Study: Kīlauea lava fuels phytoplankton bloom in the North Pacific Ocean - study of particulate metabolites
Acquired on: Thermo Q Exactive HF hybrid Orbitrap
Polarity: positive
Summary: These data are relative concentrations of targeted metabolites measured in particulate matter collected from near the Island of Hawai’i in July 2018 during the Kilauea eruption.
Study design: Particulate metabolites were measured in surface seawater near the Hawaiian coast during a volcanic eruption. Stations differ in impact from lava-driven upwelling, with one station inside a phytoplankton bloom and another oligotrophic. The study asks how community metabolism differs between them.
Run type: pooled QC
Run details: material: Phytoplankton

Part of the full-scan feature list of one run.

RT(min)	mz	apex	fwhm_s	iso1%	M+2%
0.59	200.4946	1.9e6	2	32	-
0.59	267.9940	1.3e6	1	-	-
0.59	280.9934	1.2e6	1	-	-
0.59	168.0255	8.8e5	3	-	-
0.59	151.0353	3.2e8	3	1	14
0.59	128.0194	1.0e8	3	3	15
0.59	110.0091	4.6e7	3	3	12
0.59	152.0362	4.0e7	3	8	6
0.59	167.0129	3.2e7	3	4	-
0.59	125.9865	2.9e7	3	3	-
0.59	152.0385	1.4e7	3	-	-
0.59	129.0203	1.3e7	3	7	-
0.59	192.0619	1.0e7	5	7	14
0.59	169.0459	7.6e6	3	13	15
0.59	103.0508	6.5e6	3	-	-
0.59	146.0299	6.0e6	3	14	16
0.59	180.0730	5.9e6	3	-	-
0.59	259.4643	5.3e6	2	-	-
0.59	111.0099	5.1e6	3	-	-
0.59	199.4958	4.8e6	2	42	-
0.59	212.0025	4.3e6	2	22	-
0.59	218.9926	3.6e6	2	23	-
0.59	259.9646	3.1e6	1	-	-
0.59	190.4905	2.7e6	1	32	-
0.59	260.4628	2.7e6	2	-	-
0.59	262.0498	2.6e6	3	-	-
0.59	267.4530	2.6e6	2	-	-
0.59	278.9610	1.8e6	2	43	-
0.59	273.4616	1.7e6	3	-	-
0.59	165.0510	1.5e6	3	-	-
0.59	105.0037	1.4e6	3	-	-
0.59	193.0628	1.3e6	4	-	-
0.59	359.4429	1.2e6	3	-	-
0.59	91.0281	1.2e6	3	-	-
0.59	339.9461	1.2e6	2	-	-
0.59	339.9280	1.1e6	4	-	-
0.59	114.5587	1.1e6	3	-	-
0.59	352.4524	1.1e6	3	-	-
0.59	352.9532	1.0e6	2	-	-
0.59	388.9299	1.0e6	1	-	-
0.59	311.6173	9.8e5	2	90	-
0.59	219.9914	9.3e5	3	-	-
0.59	186.9712	8.7e5	1	-	-
0.59	316.2772	8.6e5	2	-	-
0.59	265.9669	8.1e5	4	-	-
0.59	341.4188	8.0e5	3	-	-
0.60	154.5137	1.7e7	2	10	-
0.60	166.0646	8.7e6	3	-	-
0.60	101.0256	7.5e6	3	-	-
0.60	270.9722	5.7e6	4	24	-
0.60	102.5360	4.9e6	3	-	-
0.60	288.9828	4.2e6	4	25	30
0.60	338.9295	1.7e6	3	50	-
0.60	351.4541	1.7e6	2	58	-
0.60	164.5178	1.5e6	3	-	-
0.60	356.9219	1.4e6	3	-	-
0.60	183.0173	1.2e6	3	-	-
0.60	134.0007	1.1e6	3	-	-
0.60	316.9432	1.1e6	1	-	-
0.60	104.0496	1.0e6	2	-	-
0.60	191.4892	1.0e6	4	-	-
0.60	222.6116	9.9e5	3	-	-
0.60	438.9120	9.0e5	3	-	-
0.60	181.0718	8.6e5	3	-	-
0.60	100.0248	4.9e7	3	2	20
0.60	163.5191	1.0e7	3	11	-
0.60	118.0353	8.5e6	4	16	22
0.60	142.0518	7.4e6	3	8	-
0.60	237.9834	5.5e6	3	-	-
0.60	234.4954	2.6e6	3	-	-
0.60	101.0534	2.5e6	3	-	-
0.60	91.5429	2.4e6	3	-	-
0.60	168.5651	2.2e6	3	-	-
0.60	136.4837	1.9e6	3	-	-
0.60	318.4650	1.8e6	3	-	-
0.60	173.0230	1.6e6	3	-	-
0.60	165.5083	1.6e6	3	-	-
0.60	111.5327	1.4e6	3	-	-
0.60	104.0307	1.4e6	2	-	-
0.60	102.5275	1.3e6	2	-	-
0.60	337.9297	1.2e6	2	92	-
0.60	114.4977	1.1e6	3	-	-
0.60	333.6033	1.1e6	2	-	-
0.60	188.0618	1.0e6	4	-	-
0.60	284.4286	9.8e5	2	-	-
0.60	98.5507	8.9e5	2	-	-
0.60	199.4781	8.5e5	3	-	-
0.61	97.9918	2.6e7	3	-	-
0.61	142.5056	2.3e7	3	-	-
0.61	150.4944	2.2e7	3	-	-
0.61	152.5096	6.3e6	3	-	-
0.61	130.9976	5.1e6	3	-	-
0.61	225.4767	3.9e6	3	42	-
0.61	95.5460	2.9e6	3	-	-
0.61	116.0023	2.0e6	4	-	-
0.61	226.4753	1.8e6	3	-	-
0.61	326.4537	1.7e6	2	60	-
0.61	160.4984	1.7e6	3	-	-
0.61	156.0110	1.6e6	2	-	-
0.61	176.0256	1.6e6	2	-	-
